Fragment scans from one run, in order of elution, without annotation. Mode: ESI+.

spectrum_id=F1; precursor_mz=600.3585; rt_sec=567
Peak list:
158.962: 4
190.920: 2
200.951: 9
226.949: 3
566.366: 62
566.868: 40
567.370: 17
567.873: 2
597.428: 100
598.431: 40

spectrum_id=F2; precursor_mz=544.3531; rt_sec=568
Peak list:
227.198: 1
544.353: 100

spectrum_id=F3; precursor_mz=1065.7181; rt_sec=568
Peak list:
227.198: 1
1065.718: 100

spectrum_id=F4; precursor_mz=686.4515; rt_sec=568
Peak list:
226.948: 1
307.260: 1
321.236: 1
537.328: 19
537.830: 11
538.332: 5
538.828: 1
686.451: 100

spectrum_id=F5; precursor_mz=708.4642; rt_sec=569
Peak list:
158.965: 1
200.949: 3
226.948: 1
232.915: 1
307.260: 1
336.924: 1
409.282: 1
453.316: 1
497.340: 2
541.370: 1
544.354: 2
544.859: 1
545.356: 1
559.340: 7
559.846: 5
560.343: 2
560.847: 1
585.393: 1
642.426: 1
673.457: 1
705.487: 1
708.463: 100

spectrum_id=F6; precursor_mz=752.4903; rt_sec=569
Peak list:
90.977: 2
158.962: 2
216.922: 2
226.948: 2
409.288: 5
453.317: 4
454.328: 1
497.344: 2
541.370: 1
544.849: 1
559.339: 2
559.839: 2
581.363: 1
581.853: 2
686.449: 7
686.953: 4
687.458: 3
748.799: 2
749.132: 5
749.471: 5
749.802: 3
752.490: 100

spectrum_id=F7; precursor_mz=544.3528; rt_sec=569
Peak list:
184.886: 1
200.950: 1
226.874: 1
227.197: 1
294.864: 1
544.352: 100

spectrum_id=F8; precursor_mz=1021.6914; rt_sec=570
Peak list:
227.198: 1
1021.692: 100

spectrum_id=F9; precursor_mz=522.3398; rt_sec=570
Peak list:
184.886: 1
227.199: 1
522.339: 100

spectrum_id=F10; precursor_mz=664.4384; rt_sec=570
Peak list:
158.963: 2
190.924: 1
200.949: 2
226.948: 3
252.870: 1
307.261: 2
321.231: 1
346.787: 1
497.340: 1
515.313: 23
515.815: 9
516.315: 4
516.821: 1
522.337: 2
661.437: 1
662.435: 1
664.436: 100

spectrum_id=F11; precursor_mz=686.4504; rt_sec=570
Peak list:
158.961: 1
218.917: 1
226.948: 1
307.260: 1
409.290: 2
410.291: 1
453.313: 4
454.320: 1
497.338: 4
498.344: 1
522.338: 1
522.838: 1
537.324: 1
537.831: 1
541.366: 2
542.367: 1
585.390: 2
586.397: 1
629.420: 1
686.450: 100

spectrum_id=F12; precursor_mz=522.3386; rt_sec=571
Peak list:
90.979: 1
158.962: 1
184.887: 2
185.890: 1
226.951: 1
227.198: 1
252.874: 1
522.338: 100

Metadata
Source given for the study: Marine Sediment
Instrument: impact
Material: marine reef sediment
Extract: 50% methanol
Method: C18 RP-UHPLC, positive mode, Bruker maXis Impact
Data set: SEED Sediment Samples Dec 2018
Keywords: Marine Sediment, Reef, Soil
